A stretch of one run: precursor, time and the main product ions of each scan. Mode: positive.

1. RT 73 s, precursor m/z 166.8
# major (> 50 %)
104.4
# moderate (15–50 %)
166.7, 148.8, 124.9
# minor (≤ 15 %)
108.2, 80.8

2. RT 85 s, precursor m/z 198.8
# major (> 50 %)
180.6
# moderate (15–50 %)
162.9, 142.8, 110.5, 68.6
# minor (≤ 15 %)
95.7

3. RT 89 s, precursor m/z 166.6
# major (> 50 %)
148.8, 104.7
# moderate (15–50 %)
84.7
# minor (≤ 15 %)
166.7, 120.9, 80.8

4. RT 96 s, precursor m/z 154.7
# major (> 50 %)
136.8
# moderate (15–50 %)
135.8, 126.7, 92.7
# minor (≤ 15 %)
155.1, 126.0, 122.7, 119.2, 82.7

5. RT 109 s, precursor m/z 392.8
# major (> 50 %)
279.7, 148.9
# moderate (15–50 %)
278.8, 261.4, 166.6, 149.9
# minor (≤ 15 %)
280.6, 260.2, 239.5, 167.6, 150.9, 148.3, 136.4, 113.8, 112.7, 111.7

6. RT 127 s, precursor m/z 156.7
# major (> 50 %)
138.6
# moderate (15–50 %)
157.0, 110.9
# minor (≤ 15 %)
114.7, 102.9, 100.9, 96.8, 92.7, 80.6

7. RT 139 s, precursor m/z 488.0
# major (> 50 %)
341.0, 244.0
# moderate (15–50 %)
487.9, 244.9, 146.8
# minor (≤ 15 %)
480.9, 471.2, 470.0, 469.2, 444.5, 427.6, 424.1, 420.9, 360.1, 340.4, 323.7, 216.9, 145.5

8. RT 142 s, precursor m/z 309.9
# major (> 50 %)
286.2, 244.4, 103.7
# moderate (15–50 %)
301.7, 300.7, 299.5, 292.4, 228.7, 180.8
# minor (≤ 15 %)
281.6, 280.4, 277.0, 274.8, 263.3, 235.7, 128.8, 106.0, 103.0

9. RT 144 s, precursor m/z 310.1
# major (> 50 %)
301.5, 286.1, 103.7
# moderate (15–50 %)
300.3, 292.3, 291.1, 245.0, 244.2, 228.6, 200.8, 146.9
# minor (≤ 15 %)
310.3, 299.6, 295.5, 263.5, 234.9, 211.4, 181.1

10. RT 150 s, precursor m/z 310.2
# major (> 50 %)
301.6, 286.2, 103.7
# moderate (15–50 %)
244.4, 228.8, 200.7
# minor (≤ 15 %)
300.8, 299.6, 292.7, 291.0, 282.6, 280.9, 263.5, 245.2, 128.9, 128.0, 119.9, 116.7

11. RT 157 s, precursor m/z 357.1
# major (> 50 %)
356.9, 243.9, 210.7, 146.8
# moderate (15–50 %)
339.8
# minor (≤ 15 %)
346.1, 342.6, 339.0, 337.7, 333.9, 287.2, 244.6, 209.0, 182.8, 146.2, 129.7, 101.6, 100.8

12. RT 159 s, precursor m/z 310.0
# major (> 50 %)
301.5, 286.0, 244.3, 103.7
# moderate (15–50 %)
300.3, 291.1, 236.3, 228.9
# minor (≤ 15 %)
309.9, 286.7, 276.4, 254.4, 226.0, 200.8, 181.1, 146.8, 129.0, 104.5

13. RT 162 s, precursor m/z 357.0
# major (> 50 %)
243.9, 210.8
# moderate (15–50 %)
356.9, 146.8
# minor (≤ 15 %)
342.0, 339.9, 338.8, 320.1, 243.3, 210.0, 182.7, 147.8, 129.8, 129.0

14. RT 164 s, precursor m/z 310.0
# major (> 50 %)
286.1, 244.4, 103.7
# moderate (15–50 %)
301.5, 299.8, 245.0, 228.8, 200.8, 180.8
# minor (≤ 15 %)
309.8, 306.7, 302.1, 291.1, 273.1, 263.4, 235.6, 129.8, 104.7

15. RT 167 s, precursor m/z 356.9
# major (> 50 %)
243.9, 210.7
# moderate (15–50 %)
356.9, 339.9, 146.7
# minor (≤ 15 %)
348.5, 338.9, 335.1, 324.8, 301.3, 292.0, 282.0, 274.8, 270.6, 182.7, 151.4, 147.8, 129.7

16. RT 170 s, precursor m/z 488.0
# major (> 50 %)
340.9, 244.8, 243.9
# moderate (15–50 %)
488.1, 146.8
# minor (≤ 15 %)
469.8, 432.0, 422.5, 412.4, 411.6, 407.5, 400.9, 397.7, 359.9, 358.9, 350.4, 342.1, 216.5

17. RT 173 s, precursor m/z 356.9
# major (> 50 %)
243.9, 210.7, 146.8
# moderate (15–50 %)
356.9, 338.9
# minor (≤ 15 %)
348.5, 342.5, 339.9, 334.3, 307.0, 290.6, 243.1, 210.0, 208.7, 182.6, 147.9, 129.8, 128.5

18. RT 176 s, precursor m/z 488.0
# major (> 50 %)
340.9, 243.9
# moderate (15–50 %)
488.0, 244.8
# minor (≤ 15 %)
470.1, 468.7, 445.1, 442.1, 360.0, 342.1, 270.8, 259.1, 226.9, 225.8, 216.7, 146.7

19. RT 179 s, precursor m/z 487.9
# major (> 50 %)
341.0, 244.7, 243.9
# moderate (15–50 %)
488.0, 341.9
# minor (≤ 15 %)
471.2, 470.2, 469.4, 458.7, 427.2, 425.0, 403.9, 364.7, 317.9, 216.8, 212.7, 194.6, 147.1

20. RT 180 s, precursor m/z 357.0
# major (> 50 %)
356.9, 243.9, 210.7
# moderate (15–50 %)
339.8, 146.7
# minor (≤ 15 %)
346.9, 338.8, 306.5, 300.9, 281.9, 271.8, 270.5, 226.9, 182.6, 131.8, 129.8, 125.7, 114.4

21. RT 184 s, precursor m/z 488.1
# major (> 50 %)
488.0, 340.9, 243.9
# moderate (15–50 %)
244.8
# minor (≤ 15 %)
471.1, 470.0, 464.5, 446.1, 435.8, 413.7, 412.4, 393.9, 381.3, 342.0, 290.0, 226.8, 216.8, 146.7

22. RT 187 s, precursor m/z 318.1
# major (> 50 %)
286.1, 263.5
# moderate (15–50 %)
309.3, 300.5
# minor (≤ 15 %)
318.0, 302.6, 299.5, 282.6, 269.4, 255.8, 254.8, 250.4, 245.9, 244.8, 243.8, 241.0, 180.9, 146.7

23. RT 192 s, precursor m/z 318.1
# major (> 50 %)
286.0, 263.5
# moderate (15–50 %)
309.2, 286.8, 282.8, 254.8, 243.9
# minor (≤ 15 %)
308.1, 300.5, 277.0, 264.5, 255.8, 250.6, 244.8, 225.9, 180.8, 146.6, 128.7

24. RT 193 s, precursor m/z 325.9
# major (> 50 %)
210.8
# moderate (15–50 %)
212.9
# minor (≤ 15 %)
325.8, 313.0, 307.0, 278.8, 269.0, 238.8, 207.0, 182.7, 173.9, 173.0, 154.5

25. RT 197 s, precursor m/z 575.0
# major (> 50 %)
575.1, 470.0, 428.0, 330.9
# moderate (15–50 %)
557.1, 244.8, 225.8
# minor (≤ 15 %)
569.5, 558.2, 554.0, 546.5, 473.3, 471.0, 411.2, 347.8, 314.0, 313.0, 233.6

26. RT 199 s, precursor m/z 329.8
# major (> 50 %)
311.9, 210.7
# moderate (15–50 %)
320.4, 216.8
# minor (≤ 15 %)
321.2, 309.3, 306.8, 286.1, 285.4, 278.1, 271.2, 253.7, 242.8, 209.9, 182.6, 154.3, 125.8, 119.8

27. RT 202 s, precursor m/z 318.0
# major (> 50 %)
286.0, 263.6
# moderate (15–50 %)
309.8, 300.4, 244.0
# minor (≤ 15 %)
308.9, 299.6, 286.8, 284.7, 283.9, 282.7, 276.9, 255.8, 254.8, 250.3, 244.9, 199.7, 146.9

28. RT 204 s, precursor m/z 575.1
# major (> 50 %)
575.0, 428.1, 330.9
# moderate (15–50 %)
557.0, 470.0, 233.7
# minor (≤ 15 %)
557.9, 539.8, 514.1, 494.2, 471.1, 429.1, 395.3, 341.6, 331.9, 312.7, 244.6, 225.7

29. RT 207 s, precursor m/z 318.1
# major (> 50 %)
309.5, 286.0, 263.5
# moderate (15–50 %)
300.5, 286.6, 255.7, 254.9, 250.6, 244.9, 243.9
# minor (≤ 15 %)
317.7, 308.7, 301.5, 285.0, 284.2, 282.8, 276.8, 254.2

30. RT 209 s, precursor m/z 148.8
# major (> 50 %)
134.5, 116.6
# moderate (15–50 %)
148.8, 138.6
# minor (≤ 15 %)
136.9, 133.7, 130.6, 129.7, 120.8, 120.0, 115.7, 105.0, 102.6, 74.8, 72.7

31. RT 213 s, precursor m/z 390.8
# major (> 50 %)
278.6, 166.7, 148.9
# minor (≤ 15 %)
390.9, 373.0, 260.3, 259.2, 244.8, 244.0, 146.8, 112.7, 111.9

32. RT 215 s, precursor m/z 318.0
# major (> 50 %)
286.0
# moderate (15–50 %)
309.3, 263.5, 244.0
# minor (≤ 15 %)
310.2, 303.7, 300.4, 287.2, 282.7, 254.7, 250.2, 244.9, 225.9, 224.7, 215.3, 210.6, 180.8, 146.7

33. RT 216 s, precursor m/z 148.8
# major (> 50 %)
148.8, 134.5, 116.6
# moderate (15–50 %)
133.9, 130.6, 129.7, 120.5, 93.0
# minor (≤ 15 %)
146.9, 138.5, 105.7, 102.4, 84.6

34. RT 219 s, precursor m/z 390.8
# major (> 50 %)
278.7, 148.9
# moderate (15–50 %)
166.6
# minor (≤ 15 %)
391.0, 373.1, 277.8, 277.1, 260.3, 259.0, 257.2, 244.9, 244.1, 216.8, 162.7, 149.6, 148.3, 146.9, 112.6

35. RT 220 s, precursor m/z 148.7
# major (> 50 %)
116.5
# moderate (15–50 %)
148.9, 134.4
# minor (≤ 15 %)
137.6, 133.1, 132.3, 130.6, 120.2, 115.0, 106.8, 103.8, 100.6, 72.6

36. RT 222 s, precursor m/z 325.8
# major (> 50 %)
210.8
# moderate (15–50 %)
305.1, 238.9, 182.7
# minor (≤ 15 %)
325.9, 306.3, 288.2, 237.4, 213.0, 209.9, 173.1

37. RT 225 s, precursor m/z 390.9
# major (> 50 %)
278.6, 148.9
# moderate (15–50 %)
260.4, 166.6
# minor (≤ 15 %)
391.0, 382.2, 381.2, 373.0, 257.7, 244.8, 243.9, 216.8, 149.9, 146.7, 112.7

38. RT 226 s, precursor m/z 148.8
# major (> 50 %)
148.9, 116.6
# moderate (15–50 %)
134.5, 130.6, 120.7
# minor (≤ 15 %)
138.5, 133.7, 115.9, 104.9, 102.1, 72.6, 58.9

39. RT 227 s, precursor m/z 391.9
# major (> 50 %)
278.7, 166.7, 148.9
# moderate (15–50 %)
260.3
# minor (≤ 15 %)
335.9, 279.6, 277.8, 261.5, 259.1, 244.9, 243.9, 149.8, 148.2, 146.9, 146.3, 112.6

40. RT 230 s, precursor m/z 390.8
# major (> 50 %)
278.7, 166.7, 148.9
# minor (≤ 15 %)
391.0, 373.1, 366.0, 354.9, 277.6, 260.6, 259.7, 244.9, 244.3, 149.7, 148.3, 146.8, 112.7

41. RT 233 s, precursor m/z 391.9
# major (> 50 %)
278.7, 148.9
# moderate (15–50 %)
260.3, 166.7
# minor (≤ 15 %)
392.0, 279.7, 277.8, 244.9, 243.9, 167.7, 150.0, 146.8, 112.8

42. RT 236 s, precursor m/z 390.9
# major (> 50 %)
278.6, 148.9
# moderate (15–50 %)
260.4, 166.7
# minor (≤ 15 %)
390.9, 373.0, 277.5, 259.4, 244.2, 180.3, 166.1, 112.5

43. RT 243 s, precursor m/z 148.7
# major (> 50 %)
134.5, 116.5
# moderate (15–50 %)
148.8, 138.4, 130.7, 120.5
# minor (≤ 15 %)
115.7, 104.6, 102.7, 101.8, 72.7

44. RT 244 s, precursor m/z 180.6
# major (> 50 %)
162.7
# moderate (15–50 %)
166.4, 148.7, 122.4, 105.9
# minor (≤ 15 %)
164.9, 152.8, 144.9, 138.4, 134.8, 110.8, 105.0, 82.6

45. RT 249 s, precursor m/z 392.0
# major (> 50 %)
278.6, 148.9
# moderate (15–50 %)
260.3, 166.7
# minor (≤ 15 %)
374.1, 279.5, 277.7, 261.5, 258.9, 252.9, 245.7, 244.2, 180.6, 167.7, 166.0, 149.8, 148.3, 112.5

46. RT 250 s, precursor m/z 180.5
# major (> 50 %)
162.7, 148.8
# moderate (15–50 %)
104.8
# minor (≤ 15 %)
166.5, 152.7, 144.6, 138.8, 122.8, 120.8

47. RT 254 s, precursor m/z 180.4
# major (> 50 %)
162.6, 148.7
# moderate (15–50 %)
166.4, 152.7, 136.5, 122.8, 120.7
# minor (≤ 15 %)
168.2, 116.5, 105.7, 104.9

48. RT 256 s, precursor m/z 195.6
# major (> 50 %)
181.4, 163.7
# moderate (15–50 %)
180.7, 179.6, 178.5, 176.8, 162.9, 150.4, 119.9
# minor (≤ 15 %)
192.9, 168.1, 166.9, 162.3, 134.8, 132.6, 122.8, 88.9

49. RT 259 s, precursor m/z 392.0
# major (> 50 %)
278.7, 166.6, 148.9
# moderate (15–50 %)
260.3
# minor (≤ 15 %)
374.9, 279.6, 277.8, 259.3, 258.3, 244.9, 243.9, 167.8, 165.7, 149.9, 146.7, 120.8, 112.5, 111.6

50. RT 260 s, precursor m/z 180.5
# major (> 50 %)
162.6
# moderate (15–50 %)
148.7, 104.5
# minor (≤ 15 %)
166.5, 165.6, 161.8, 152.8, 150.8, 147.6, 135.0, 122.8, 106.8, 105.6

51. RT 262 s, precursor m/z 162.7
# major (> 50 %)
162.9, 148.4, 106.4
# moderate (15–50 %)
147.2, 144.8, 130.5, 118.7, 104.9
# minor (≤ 15 %)
149.6, 144.1, 134.6, 131.8, 126.8

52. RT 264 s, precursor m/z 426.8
# major (> 50 %)
314.0, 210.7
# moderate (15–50 %)
408.9, 216.6
# minor (≤ 15 %)
366.7, 364.4, 320.4, 307.9, 198.8, 183.1

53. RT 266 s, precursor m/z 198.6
# major (> 50 %)
180.8
# moderate (15–50 %)
192.4, 184.3, 179.9, 156.5, 155.6, 152.4, 126.8, 124.8, 114.7, 114.0, 110.7, 80.7
# minor (≤ 15 %)
165.6, 162.7, 149.2, 112.8, 100.9

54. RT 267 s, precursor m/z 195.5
# major (> 50 %)
181.4, 176.7, 166.8, 162.7, 132.7, 88.7
# moderate (15–50 %)
195.8, 180.5, 177.7, 167.7, 163.6, 138.1, 136.8
# minor (≤ 15 %)
148.9

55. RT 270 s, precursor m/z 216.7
# major (> 50 %)
198.6
# moderate (15–50 %)
185.5, 184.2, 175.2, 143.0, 127.7, 126.7, 124.7, 109.8
# minor (≤ 15 %)
207.2, 180.6, 174.4, 172.8, 165.6, 128.3

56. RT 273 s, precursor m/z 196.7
# major (> 50 %)
196.9, 181.5, 163.6
# moderate (15–50 %)
182.4, 178.6, 164.7, 123.0, 112.7
# minor (≤ 15 %)
168.8, 158.4, 151.9, 150.7, 136.8, 121.1, 119.8, 108.9, 101.9, 96.9

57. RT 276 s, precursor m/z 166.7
# major (> 50 %)
166.7, 152.5, 148.5
# moderate (15–50 %)
151.5, 149.1, 134.7, 104.7
# minor (≤ 15 %)
154.2, 147.2, 138.7, 137.9, 122.7, 119.9

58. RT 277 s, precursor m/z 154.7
# major (> 50 %)
154.8, 140.6, 136.7
# moderate (15–50 %)
135.2, 126.7, 122.6, 112.8, 94.8, 80.7
# minor (≤ 15 %)
108.8

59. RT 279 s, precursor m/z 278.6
# major (> 50 %)
204.4
# moderate (15–50 %)
166.5, 148.9
# minor (≤ 15 %)
263.5, 260.0, 249.7, 246.6, 243.7, 223.7, 222.8, 218.8, 202.7, 188.6, 134.8

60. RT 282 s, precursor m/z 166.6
# major (> 50 %)
152.4, 148.5, 138.3, 134.5, 104.9
# moderate (15–50 %)
167.0, 151.4, 122.7, 78.7
# minor (≤ 15 %)
120.5, 106.7

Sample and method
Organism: Pseudomonas aeruginosa
MS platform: LCQ Advantage
Study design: Pseudomonas aeruginosa PA14 was grown with or without the bile acid taurolithocholic acid (TLCA) to see how it alters specialized metabolism. Extracts were separated into fractions A-G and analysed by tandem MS, with media-only and media plus TLCA controls.
Preparation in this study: Culture extracts fractionated into seven fractions (A-G), each run in triplicate; LC-MS/MS on an LCQ Advantage ion trap.
This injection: strain: PA14; treatment: taurolithocholic acid (TLCA)
Project: Biofilm inhibitor taurolithocholic acid alters colony morphology, specialized metabolism, and virulence of Pseudomonas aeruginosa
Repository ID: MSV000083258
